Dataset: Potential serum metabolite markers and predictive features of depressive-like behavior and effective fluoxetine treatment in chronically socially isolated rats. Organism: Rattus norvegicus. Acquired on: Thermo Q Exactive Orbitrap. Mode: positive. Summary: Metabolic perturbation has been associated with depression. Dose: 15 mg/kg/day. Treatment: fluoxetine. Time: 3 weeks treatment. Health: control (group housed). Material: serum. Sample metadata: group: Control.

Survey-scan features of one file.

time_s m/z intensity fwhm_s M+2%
404 159.0762 9.4e5 13 -
404 365.2426 7.7e5 13 -
404 216.1590 6.5e5 17 -
404 158.1173 3.3e5 13 -
404 114.0548 1.3e5 13 -
404 113.0707 1.3e5 13 -
404 70.0652 1.2e5 27 -
404 294.2055 6.0e4 10 -
404 115.0864 5.8e4 20 -
404 141.9581 3.9e4 36 -
407 144.9820 1.3e6 13 -
407 84.0806 9.3e5 30 -
407 286.2006 3.6e5 17 -
407 308.1849 2.5e5 17 -
407 271.0917 1.6e5 20 -
407 827.5888 1.4e5 13 -
407 272.1852 1.1e5 34 -
407 322.0918 1.0e5 10 -
407 810.5599 7.4e4 17 -
407 131.0895 3.8e4 50 -
407 92.0367 2.8e4 159 -
410 776.5572 5.2e5 10 -
410 774.5410 3.0e5 10 -
410 806.6034 2.2e5 10 -
410 274.2005 2.1e5 24 -
410 458.1769 2.0e5 23 -
410 328.1021 1.3e5 13 -
410 152.0703 1.1e5 20 -
410 409.1782 9.2e4 13 -
410 110.0599 7.7e4 30 -
410 808.5451 4.3e4 27 -
410 156.1017 3.9e4 27 -
410 790.5337 3.8e4 24 -
414 750.5417 1.3e6 14 -
414 302.3047 7.7e5 10 -
414 724.5261 7.1e5 10 -
414 110.0199 6.9e5 60 -
414 780.5882 5.9e5 14 -
414 748.5260 5.0e5 14 -
414 778.5722 3.3e5 14 -
414 300.1986 2.6e5 10 -
414 808.6185 1.7e5 17 -
414 447.0918 9.7e4 10 -
417 462.2662 1.4e6 14 -
417 84.0573 1.1e6 20 -
417 480.2770 9.8e5 14 -
417 286.1523 2.2e5 17 -
417 536.3245 2.1e5 14 -
417 262.1279 1.9e5 17 -
417 792.5515 1.3e5 20 -
417 160.0966 9.4e4 20 -
417 244.1175 4.5e4 14 -
421 627.5335 1.3e6 20 12
421 102.0660 9.6e5 53 -
421 740.5206 7.8e5 14 -
421 887.5615 5.2e5 17 21
421 298.1139 3.6e5 14 -
421 766.5364 3.0e5 17 -
421 461.1069 2.8e5 14 -
421 764.5202 2.3e5 20 -
421 83.0519 1.6e5 40 -
421 890.5733 1.1e5 20 -
424 876.5575 1.5e6 17 25
424 599.5024 7.0e5 14 -
424 742.5357 5.3e5 14 -
424 754.5701 4.8e5 17 19
424 859.5297 3.3e5 20 -
424 726.5399 2.7e5 17 -
424 782.6024 2.6e5 17 -
424 702.5414 1.5e5 13 -
424 728.5565 1.2e5 14 -
424 794.5673 1.1e5 24 -
424 810.6338 1.0e5 14 -
424 784.5455 9.9e4 27 -
424 83.0801 9.4e4 67 -
424 242.0936 9.4e4 10 -
424 83.0467 6.5e4 80 -
424 136.0214 2.7e4 24 -
424 83.0866 2.6e4 20 -
427 716.5209 1.3e6 10 26
427 301.1387 6.4e5 13 -
427 885.5463 6.0e5 20 -
427 142.1217 4.4e5 20 -
427 444.3675 3.1e5 13 -
427 796.5823 2.8e5 13 -
427 442.3517 2.1e5 13 -
427 248.1235 1.6e5 10 -
427 601.5174 1.3e5 24 -
427 730.5717 1.3e5 13 -
427 758.6036 1.2e5 17 -
427 414.3205 1.1e5 20 -
427 602.5212 8.3e4 20 -
427 738.5044 6.7e4 13 -
427 822.5975 3.5e4 30 -
431 852.5576 1.1e6 17 26
431 880.5887 8.1e5 23 17
431 575.5022 5.1e5 20 -
431 603.5333 4.6e5 20 -
431 294.1692 4.2e5 10 -
431 275.1746 3.8e5 13 -
431 352.1931 3.0e5 17 -
431 857.5151 2.9e5 17 -
431 835.5305 2.7e5 17 28
431 258.1694 2.0e5 20 -
431 134.0810 1.9e5 13 -
431 416.3361 1.9e5 13 -
431 863.5618 1.7e5 23 -
431 87.0914 1.6e5 13 -
431 330.2268 1.2e5 17 -
431 75.0633 1.2e5 17 -
431 577.5183 1.1e5 23 -
431 283.1216 1.1e5 13 -
431 85.0840 9.1e4 87 -
431 732.5864 7.9e4 13 -
431 892.5512 6.4e4 13 -
431 866.5731 5.6e4 17 -
431 782.5297 4.6e4 34 -
434 102.0660 1.1e6 24 -
434 292.1570 2.4e5 10 -
434 625.5178 1.8e5 24 -
434 772.5826 1.6e5 13 -
434 386.2891 1.5e5 13 -
434 861.5454 1.1e5 27 -
434 826.5416 9.4e4 13 -
434 597.4859 9.1e4 13 -
434 130.0649 7.5e4 17 -
434 828.5561 6.5e4 13 -
434 780.5143 5.6e4 17 -
437 84.0572 1.5e6 23 -
437 340.1019 8.4e5 13 -
437 99.0803 8.1e5 10 -
437 318.1242 5.7e5 17 -
437 202.1434 4.1e5 20 -
437 388.3049 2.3e5 13 -
437 568.2012 2.0e5 10 -
437 294.0997 1.8e5 13 -
437 200.1641 1.6e5 13 -
437 833.5134 1.6e5 20 -
437 83.0397 1.4e5 73 -
437 573.4862 1.1e5 10 -
437 192.0685 9.5e4 13 -
437 89.5065 6.6e4 83 -
437 800.5382 5.8e4 17 -
437 369.3515 4.8e4 50 -
437 83.0447 4.3e4 83 -
437 82.0653 4.1e4 27 -
441 74.0963 9.5e5 27 -
441 328.2110 4.2e5 13 -
441 883.5304 2.5e5 13 -
441 83.0512 2.4e5 13 -
441 356.1330 2.0e5 10 -
441 83.0678 1.9e5 13 -
441 261.1227 1.9e5 13 -
441 195.1224 1.7e5 60 -
441 128.1068 1.7e5 27 -
441 390.3357 1.4e5 20 -
441 170.0809 1.3e5 13 -
441 299.1382 1.3e5 17 -
441 771.5711 1.2e5 10 -
441 228.1954 1.2e5 60 -
441 343.3392 1.2e5 23 -
441 172.1328 1.1e5 33 -
441 368.4241 9.1e4 57 -
441 124.0755 7.4e4 27 -
441 202.0893 6.2e4 33 -
441 169.9770 5.6e4 43 -
441 164.0703 5.5e4 30 -
441 384.3462 5.2e4 216 -
441 201.9906 4.5e4 27 -
441 123.0803 4.1e4 30 -
441 371.3706 4.0e4 40 -
441 298.3459 3.9e4 37 -
441 105.0445 3.2e4 47 -
441 108.0807 3.0e4 106 -
444 166.0529 1.1e6 13 -
444 224.0947 9.7e5 13 -
444 130.1588 4.8e5 63 -
444 88.0755 3.8e5 60 -
444 364.1380 3.7e5 13 -
444 174.1122 3.5e5 13 -
444 186.1485 3.3e5 17 -
444 260.1849 2.3e5 13 -
444 171.1488 2.1e5 66 -
444 360.2733 1.8e5 17 -
444 83.0801 1.0e5 120 -
444 213.9823 8.1e4 20 -
444 168.1380 8.1e4 17 -
444 152.0703 6.9e4 63 -
444 206.0841 5.2e4 20 -
444 391.2833 5.1e4 43 -
444 107.0603 5.0e4 70 -
444 158.0961 4.7e4 57 -
444 183.0097 4.3e4 17 -
444 124.0584 4.3e4 46 -
444 294.2269 4.1e4 30 -
444 172.9560 4.0e4 20 -
444 761.5842 3.7e4 20 -
444 199.1802 3.5e4 40 -
447 84.0806 1.4e6 47 -
447 102.0660 1.1e6 30 -
447 110.0198 1.0e6 56 -
447 118.1224 9.0e5 17 -
447 233.1517 7.5e5 10 -
447 85.0281 5.9e5 13 -
447 173.0806 5.2e5 10 -
447 144.1016 5.0e5 13 -
447 316.2110 2.6e5 13 -
447 174.0950 2.2e5 26 -
447 122.0962 2.0e5 63 -
447 84.0661 2.0e5 67 -
447 302.1952 1.8e5 23 -
447 83.0660 1.8e5 37 -
447 181.9879 1.8e5 63 -
447 284.3303 1.7e5 66 -
447 85.0669 1.7e5 189 -
447 109.5214 1.5e5 50 -
447 413.1406 1.3e5 17 -
447 131.5333 1.1e5 120 -
447 174.1486 1.1e5 13 -
447 152.0470 1.0e5 10 -
447 110.5216 1.0e5 77 -
447 224.1274 9.1e4 17 -
447 80.0495 8.1e4 70 -
447 129.1020 8.0e4 60 -
447 170.1172 7.2e4 53 -
447 300.1798 5.6e4 17 -
447 126.0217 5.5e4 17 -
447 137.9982 5.5e4 27 -
447 87.0551 5.2e4 40 -
447 83.0109 3.0e4 50 -
451 356.2421 1.4e6 10 -
451 812.5418 1.1e6 10 11
451 232.1444 1.0e6 13 -
451 414.9778 4.6e5 13 -
451 335.0209 4.1e5 17 -
451 156.0652 2.8e5 26 -
451 114.0912 2.4e5 133 -
451 617.2327 2.3e5 10 -
451 99.0915 1.8e5 17 -
451 255.0647 1.6e5 13 -
451 125.0707 1.5e5 27 -
451 810.5253 1.2e5 10 -
451 256.2992 1.2e5 30 -
451 111.0200 1.0e5 60 -
451 287.2360 9.9e4 20 -
451 401.2022 7.9e4 17 -
451 258.1342 7.0e4 37 -
451 170.0961 6.9e4 47 -
451 76.0392 6.5e4 40 -
451 61.0414 6.5e4 63 -
451 154.0859 6.3e4 30 -
451 303.1906 5.0e4 20 -
451 112.0178 4.7e4 23 -
454 146.0598 6.1e5 13 -
454 431.0964 5.9e5 17 -
454 484.3080 2.7e5 13 -
454 357.1280 1.7e5 13 -
454 151.0962 7.3e4 66 -
454 438.1745 6.0e4 13 -
454 103.1308 3.1e4 17 -
457 166.0860 1.3e6 30 -
457 319.1646 1.1e6 10 -
457 476.2761 7.4e5 27 -
457 190.1434 2.4e5 10 -
457 332.2429 2.3e5 13 -
457 184.1330 1.5e5 13 -
457 194.1171 1.5e5 60 -
457 183.1126 1.4e5 10 -
457 362.0835 1.3e5 10 -
457 371.1438 7.9e4 13 -
457 223.1066 6.1e4 30 -
457 214.1435 3.8e4 13 -
457 226.1069 3.7e4 13 -
457 89.0708 3.4e4 20 -
461 160.1329 1.3e6 10 -
461 74.0963 1.2e6 27 -
461 459.2496 5.9e5 27 -
461 116.0703 5.7e5 20 -
461 88.0391 5.5e5 60 -
461 200.1278 3.4e5 13 -
461 356.1331 3.2e5 13 -
461 417.2390 2.1e5 17 -
461 330.2266 1.8e5 13 -
461 441.2392 1.6e5 23 -
461 124.0391 1.3e5 104 -
461 180.1017 1.1e5 36 -
461 127.0863 9.5e4 27 -
461 184.0964 8.1e4 13 -
461 119.0895 6.8e4 63 -
461 121.0645 6.6e4 17 -
461 162.0758 6.3e4 60 -
461 124.0999 5.8e4 73 -
461 481.2317 5.7e4 13 -
461 82.0526 5.5e4 87 -
461 98.9840 5.0e4 47 -
461 130.0609 4.2e4 53 -
461 122.0267 4.0e4 47 -
461 174.0890 3.0e4 17 -
464 186.0757 9.4e5 13 -
464 123.0550 7.7e5 56 -
464 138.0547 6.7e5 13 -
464 128.0704 5.7e5 17 -
464 144.0653 5.2e5 13 -
464 311.1593 4.6e5 13 -
464 156.1016 4.0e5 13 -
464 435.2497 3.7e5 17 -
464 452.2762 3.5e5 20 -
464 264.1258 3.3e5 13 -
464 257.9317 2.0e5 17 -
464 168.0652 1.8e5 17 -
464 393.2387 1.4e5 13 -
464 150.0547 1.1e5 37 -
464 94.0650 1.1e5 33 -
464 142.0860 1.0e5 37 -
464 428.2760 8.2e4 17 -
464 225.1591 8.2e4 17 -
464 111.0551 8.2e4 73 -
464 220.0999 8.1e4 23 -
464 179.0623 6.7e4 63 -
464 84.0610 5.4e4 23 -
464 96.0442 4.8e4 47 -
464 120.0654 4.0e4 30 -
464 169.0969 3.6e4 17 -
464 97.0394 3.4e4 37 -
464 71.0127 2.8e4 37 -
467 130.1224 8.4e5 13 -
467 130.0861 4.5e5 60 -
467 144.0805 4.0e5 13 -
467 73.0759 3.9e5 13 -
467 158.1172 3.7e5 13 -
467 123.0852 2.5e5 63 -
467 141.1132 1.9e5 57 -
467 83.0516 1.8e5 17 -
467 69.0447 1.5e5 57 -
467 216.1590 1.3e5 17 -
467 132.0554 8.5e4 160 -
467 60.0558 6.4e4 43 -
467 210.1121 6.1e4 37 -
467 160.0966 5.6e4 37 -
467 371.3146 3.1e4 57 -
467 222.1483 2.9e4 17 -
471 231.1697 1.4e6 10 -
471 304.2109 5.8e5 10 -
471 361.2726 3.8e5 20 -
471 498.2865 3.6e5 10 -
471 188.1276 3.0e5 23 -
471 371.3256 2.6e5 17 -
471 399.3569 1.8e5 17 -
471 492.3441 1.4e5 13 -
471 83.0809 1.0e5 47 -
471 156.0718 6.7e4 33 -
471 112.0755 4.8e4 87 -
474 84.0806 1.4e6 30 -
474 310.1460 1.1e6 13 -
474 339.2883 2.5e5 13 -
474 180.0216 2.3e5 33 -
474 143.1176 2.2e5 13 -
474 130.5331 1.8e5 30 -
474 263.0951 1.8e5 13 -
474 196.0163 1.7e5 70 -
474 240.1207 1.6e5 17 -
474 141.1019 1.3e5 40 -
474 162.1121 5.9e4 33 -
474 182.0091 5.1e4 37 -
477 526.2913 1.5e6 13 -
477 341.3039 1.2e6 17 -
477 313.2726 1.1e6 20 -
477 102.0660 1.0e6 47 -
477 159.0648 1.0e6 13 -
477 528.3074 8.4e5 13 -
477 530.3232 7.6e5 17 -
477 102.1275 4.9e5 60 -
477 186.0581 4.6e5 20 -
477 219.1301 4.1e5 13 -
477 101.0708 4.0e5 80 -
477 508.3392 3.4e5 20 -
477 159.1124 3.2e5 10 -
477 337.2727 3.1e5 17 -
477 126.0547 3.1e5 23 -
477 100.1115 2.9e5 20 -
477 566.4351 2.7e5 13 -
477 510.3543 2.1e5 13 -
477 211.1440 2.0e5 17 -
477 566.4602 1.3e5 13 -
477 183.9884 1.0e5 27 -
477 288.1795 9.9e4 23 -
477 125.1071 8.3e4 60 -
477 132.5310 7.9e4 60 -
477 186.9805 6.7e4 50 -
477 101.0724 6.1e4 30 -
477 93.0446 5.0e4 43 -
481 638.3284 8.4e5 13 -
481 603.2918 7.8e5 10 -
481 343.2945 7.2e5 13 -
481 621.3019 6.4e5 13 -
481 267.1696 5.2e5 17 -
481 506.3230 4.0e5 10 -
481 504.3051 3.9e5 20 -
481 496.3384 3.2e5 10 -
481 240.2312 1.8e5 20 -
